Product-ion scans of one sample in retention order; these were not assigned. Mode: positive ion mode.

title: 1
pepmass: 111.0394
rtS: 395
ms2:
  78.9993: 5
  88.0047: 100
  97.0099: 54
  100.0109: 5

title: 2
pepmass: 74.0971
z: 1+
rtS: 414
ms2:
  56.0502: 27
  57.0343: 10
  57.0706: 2
  74.0970: 100

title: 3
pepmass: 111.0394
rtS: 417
ms2:
  78.9992: 5
  88.0047: 100
  97.0099: 58

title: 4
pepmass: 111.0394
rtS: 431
ms2:
  78.9991: 5
  88.0047: 100
  97.0099: 52

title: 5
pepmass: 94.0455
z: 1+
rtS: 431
ms2:
  62.0246: 10
  71.0297: 100
  80.0351: 21
  94.0455: 13

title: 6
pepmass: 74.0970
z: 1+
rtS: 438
ms2:
  56.0502: 22
  57.0342: 9
  57.0707: 3
  74.0970: 100

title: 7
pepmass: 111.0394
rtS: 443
ms2:
  88.0047: 100
  97.0099: 54

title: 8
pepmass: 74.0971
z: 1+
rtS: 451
ms2:
  56.0502: 21
  57.0343: 7
  57.0706: 2
  74.0970: 100

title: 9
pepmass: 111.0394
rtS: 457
ms2:
  78.9993: 4
  88.0047: 100
  97.0099: 55
  100.0120: 4

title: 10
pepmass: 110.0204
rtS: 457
ms2:
  69.0454: 7
  72.9378: 5
  77.9992: 13
  82.0657: 4
  87.0045: 100
  96.0097: 14
  98.0140: 10
  99.0137: 4
  110.0202: 10

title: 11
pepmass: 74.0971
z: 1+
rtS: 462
ms2:
  56.0502: 19
  57.0342: 7
  57.0706: 2
  69.5741: 3
  74.0970: 100

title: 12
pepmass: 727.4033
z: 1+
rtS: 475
ms2:
  86.0969: 20
  146.9828: 4
  184.0738: 8
  531.2570: 100
  668.4879: 19
  671.3364: 5
  727.4045: 8

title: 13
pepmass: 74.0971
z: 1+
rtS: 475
ms2:
  56.0502: 18
  57.0342: 7
  57.0706: 2
  74.0970: 100

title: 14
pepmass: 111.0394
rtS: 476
ms2:
  78.9995: 5
  88.0047: 100
  97.0100: 58

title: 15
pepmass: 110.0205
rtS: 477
ms2:
  69.0453: 6
  77.9993: 13
  87.0045: 100
  96.0098: 15
  98.0140: 9
  110.0203: 10

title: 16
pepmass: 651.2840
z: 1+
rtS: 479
ms2:
  55.0550: 9
  57.0706: 23
  83.0497: 77
  86.0967: 8
  91.0547: 15
  98.9844: 9
  105.0700: 11
  117.0703: 9
  133.1010: 11
  141.0696: 10
  147.1164: 10
  159.0805: 12
  169.1011: 9
  175.0153: 8
  184.0733: 15
  227.0471: 9
  239.0458: 10
  337.0227: 27
  483.0961: 26
  539.1592: 30
  595.2219: 100
  651.2850: 31

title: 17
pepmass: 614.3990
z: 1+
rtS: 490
ms2:
  55.9351: 33
  72.9377: 13
  90.9480: 17
  113.9642: 8
  113.9766: 8
  131.9875: 4
  165.9712: 9
  183.9816: 9
  227.0516: 8
  275.0726: 7
  277.0870: 6
  278.0950: 6
  332.1434: 11
  334.1585: 100
  375.1848: 29

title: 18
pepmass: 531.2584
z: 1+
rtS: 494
ms2:
  112.0488: 3
  119.0859: 19
  142.9391: 10
  233.9776: 2
  334.8716: 3
  411.3073: 14
  531.2576: 100

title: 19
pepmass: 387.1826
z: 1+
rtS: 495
ms2:
  116.9844: 19
  131.0002: 46
  140.9845: 86
  143.0002: 39
  153.9925: 18
  155.0003: 40
  157.0155: 25
  167.0001: 43
  169.0158: 29
  170.9949: 44
  174.9901: 79
  177.0211: 18
  185.0108: 28
  189.0057: 100
  190.9991: 23
  198.0066: 24
  199.0264: 20
  203.0209: 17
  212.0209: 32
  213.0416: 22
  239.0577: 31
  387.1837: 60

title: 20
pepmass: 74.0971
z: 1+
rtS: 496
ms2:
  56.0502: 17
  57.0342: 7
  57.0706: 2
  69.7253: 2
  74.0970: 100

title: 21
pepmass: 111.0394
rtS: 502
ms2:
  78.9994: 5
  88.0047: 100
  97.0100: 55

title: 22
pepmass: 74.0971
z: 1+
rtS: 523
ms2:
  56.0503: 14
  57.0343: 5
  57.0705: 2
  58.0657: 1
  74.0970: 100

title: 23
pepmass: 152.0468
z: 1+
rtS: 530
ms2:
  78.9993: 7
  88.0047: 85
  97.0099: 35
  100.0147: 7
  111.0204: 100
  115.9643: 27
  116.9723: 5
  133.9747: 12
  138.9800: 7

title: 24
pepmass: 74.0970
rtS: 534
ms2:
  56.0502: 11
  57.0343: 4
  57.0706: 2
  58.0659: 1
  69.8779: 1
  74.0970: 100

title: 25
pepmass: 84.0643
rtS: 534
ms2:
  56.0502: 100
  57.0535: 12

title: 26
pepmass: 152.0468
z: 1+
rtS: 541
ms2:
  78.9993: 7
  88.0047: 83
  97.0099: 38
  100.0146: 7
  111.0204: 100
  115.9643: 29
  116.9724: 5
  120.0256: 4
  133.9747: 12
  138.9800: 7

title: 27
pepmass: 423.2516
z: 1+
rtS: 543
ms2:
  116.9722: 52
  116.9847: 53
  130.9999: 46
  140.0006: 22
  140.9844: 19
  143.0001: 38
  145.0158: 26
  157.0159: 20
  158.9951: 17
  170.9952: 27
  173.0106: 28
  174.9900: 93
  177.0064: 21
  189.0056: 52
  198.0056: 22
  212.0217: 21
  341.1973: 54
  359.2089: 100
  377.2192: 30
  382.2241: 53
  400.2346: 28
  423.2514: 23

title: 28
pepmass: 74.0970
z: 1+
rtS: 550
ms2:
  56.0502: 12
  57.0342: 3
  57.0706: 1
  74.0970: 100

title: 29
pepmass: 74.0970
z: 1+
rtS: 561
ms2:
  56.0502: 11
  57.0342: 1
  57.0706: 1
  58.0660: 1
  74.0970: 100

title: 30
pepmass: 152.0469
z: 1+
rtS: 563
ms2:
  78.9993: 6
  88.0047: 73
  97.0099: 32
  100.0145: 6
  110.0716: 5
  111.0205: 100
  115.9643: 26
  120.0256: 4
  133.9747: 11
  138.9801: 7

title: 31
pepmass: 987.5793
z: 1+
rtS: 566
ms2:
  219.1742: 23
  791.4323: 100
  987.5782: 23

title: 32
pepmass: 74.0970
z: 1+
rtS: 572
ms2:
  56.0502: 12
  57.0342: 2
  57.0706: 1
  58.0658: 1
  59.0737: 1
  74.0970: 100

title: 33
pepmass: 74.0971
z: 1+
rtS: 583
ms2:
  56.0502: 14
  57.0342: 2
  57.0706: 1
  58.0659: 1
  74.0970: 100

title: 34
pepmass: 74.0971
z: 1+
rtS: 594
ms2:
  56.0502: 15
  57.0343: 1
  57.0707: 1
  74.0970: 100

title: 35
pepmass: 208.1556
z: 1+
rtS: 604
ms2:
  56.0502: 40
  69.9846: 24
  70.0658: 31
  83.0609: 49
  97.0763: 55
  98.0716: 28
  107.0606: 25
  109.0761: 29
  110.0715: 36
  111.0921: 50
  112.0872: 41
  123.0917: 28
  124.0872: 43
  125.0825: 27
  136.0867: 25
  148.0864: 33
  149.0823: 35
  150.1026: 64
  165.1133: 57
  166.1086: 76
  191.1294: 37
  208.1547: 100

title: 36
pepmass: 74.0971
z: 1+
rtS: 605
ms2:
  56.0502: 18
  57.0343: 2
  57.0706: 1
  74.0970: 100

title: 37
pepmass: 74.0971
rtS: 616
ms2:
  56.0502: 17
  57.0343: 1
  58.0659: 1
  59.0737: 1
  74.0970: 100

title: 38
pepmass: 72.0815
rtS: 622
ms2:
  53.0393: 1
  54.0346: 1
  55.0186: 4
  55.0550: 24
  56.0502: 2
  57.0581: 9
  70.0657: 1
  72.0814: 100

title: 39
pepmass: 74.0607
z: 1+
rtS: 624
ms2:
  56.0502: 26
  57.0343: 3
  57.0706: 1
  58.0658: 1
  74.0607: 100

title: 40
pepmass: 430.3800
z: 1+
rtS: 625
ms2:
  121.0651: 9
  136.0885: 12
  137.0962: 13
  164.0832: 35
  165.0910: 100
  166.0943: 4
  205.1227: 8
  311.2934: 8
  430.3799: 88

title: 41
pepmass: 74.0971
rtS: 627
ms2:
  56.0502: 20
  57.0343: 2
  57.0706: 1
  58.0660: 1
  74.0970: 100

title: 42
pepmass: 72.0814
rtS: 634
ms2:
  54.0346: 2
  55.0186: 4
  55.0550: 22
  56.0502: 2
  57.0580: 9
  70.0658: 1
  72.0814: 100

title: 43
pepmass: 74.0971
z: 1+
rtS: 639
ms2:
  56.0502: 20
  57.0342: 2
  58.0660: 1
  74.0970: 100

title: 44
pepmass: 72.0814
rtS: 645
ms2:
  53.0394: 1
  54.0346: 1
  55.0186: 4
  55.0550: 23
  56.0502: 2
  57.0580: 9
  70.0658: 1
  72.0814: 100

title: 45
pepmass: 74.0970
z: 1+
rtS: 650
ms2:
  56.0502: 14
  57.0342: 1
  57.0705: 1
  58.0659: 1
  74.0970: 100

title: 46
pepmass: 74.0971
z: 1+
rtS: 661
ms2:
  56.0502: 15
  57.0343: 1
  58.0658: 1
  59.0736: 1
  74.0970: 100

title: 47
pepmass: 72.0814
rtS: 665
ms2:
  54.0346: 1
  55.0186: 5
  55.0550: 22
  56.0502: 2
  57.0581: 10
  70.0658: 1
  72.0814: 100

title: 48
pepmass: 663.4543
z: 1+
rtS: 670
ms2:
  57.0706: 50
  91.0545: 6
  147.1167: 7
  233.0367: 4
  251.0463: 17
  327.0775: 100
  383.1403: 71
  439.2028: 73
  495.2656: 55
  551.3289: 66
  607.3911: 52
  663.4506: 11

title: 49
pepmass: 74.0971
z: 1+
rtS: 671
ms2:
  56.0502: 15
  57.0343: 1
  58.0660: 1
  59.0736: 1
  74.0970: 100

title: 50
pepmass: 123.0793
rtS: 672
ms2:
  81.0453: 5
  82.0531: 100
  95.0496: 10
  123.0794: 11

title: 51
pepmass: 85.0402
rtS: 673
ms2:
  56.0502: 7
  57.0454: 10
  58.0659: 71
  68.0501: 100
  85.0402: 100

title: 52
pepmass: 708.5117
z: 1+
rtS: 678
ms2:
  57.0706: 42
  251.0465: 9
  327.0775: 100
  383.1407: 50
  439.2026: 94
  495.2659: 82
  551.3281: 33
  607.3914: 59
  663.4518: 50

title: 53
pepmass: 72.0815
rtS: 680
ms2:
  53.0393: 1
  54.0346: 1
  55.0186: 6
  55.0550: 24
  56.0502: 2
  57.0581: 10
  70.0657: 1
  72.0814: 100

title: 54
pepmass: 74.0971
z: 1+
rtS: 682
ms2:
  56.0502: 15
  57.0342: 1
  58.0659: 1
  59.0737: 1
  74.0970: 100

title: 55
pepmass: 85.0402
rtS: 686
ms2:
  56.0502: 7
  57.0454: 9
  58.0659: 83
  68.0501: 100
  85.0401: 95

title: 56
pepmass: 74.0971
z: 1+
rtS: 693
ms2:
  56.0503: 14
  57.0343: 1
  58.0658: 1
  59.0738: 1
  74.0970: 100

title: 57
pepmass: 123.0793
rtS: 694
ms2:
  81.0453: 5
  82.0531: 100
  95.0496: 7
  123.0793: 12

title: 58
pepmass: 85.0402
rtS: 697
ms2:
  56.0502: 4
  57.0455: 8
  58.0659: 74
  68.0501: 100
  85.0401: 75

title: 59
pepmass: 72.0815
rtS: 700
ms2:
  53.0394: 1
  54.0346: 1
  55.0186: 6
  55.0550: 24
  56.0502: 2
  57.0581: 10
  70.0658: 2
  72.0814: 100

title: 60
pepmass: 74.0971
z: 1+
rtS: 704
ms2:
  56.0502: 14
  57.0344: 1
  58.0659: 1
  59.0737: 1
  74.0970: 100

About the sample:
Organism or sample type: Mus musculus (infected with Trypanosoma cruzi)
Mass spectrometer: Q Exactive
Preparation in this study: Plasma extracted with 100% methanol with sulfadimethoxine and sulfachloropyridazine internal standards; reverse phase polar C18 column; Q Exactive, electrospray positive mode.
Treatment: vehicle
Method: polar C18, positive mode, Q Exactive
Health: acute Chagas disease
Extract: methanol (100%)
Material: blood plasma
Latitude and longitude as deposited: 35.19 N, 97.44 W
Title: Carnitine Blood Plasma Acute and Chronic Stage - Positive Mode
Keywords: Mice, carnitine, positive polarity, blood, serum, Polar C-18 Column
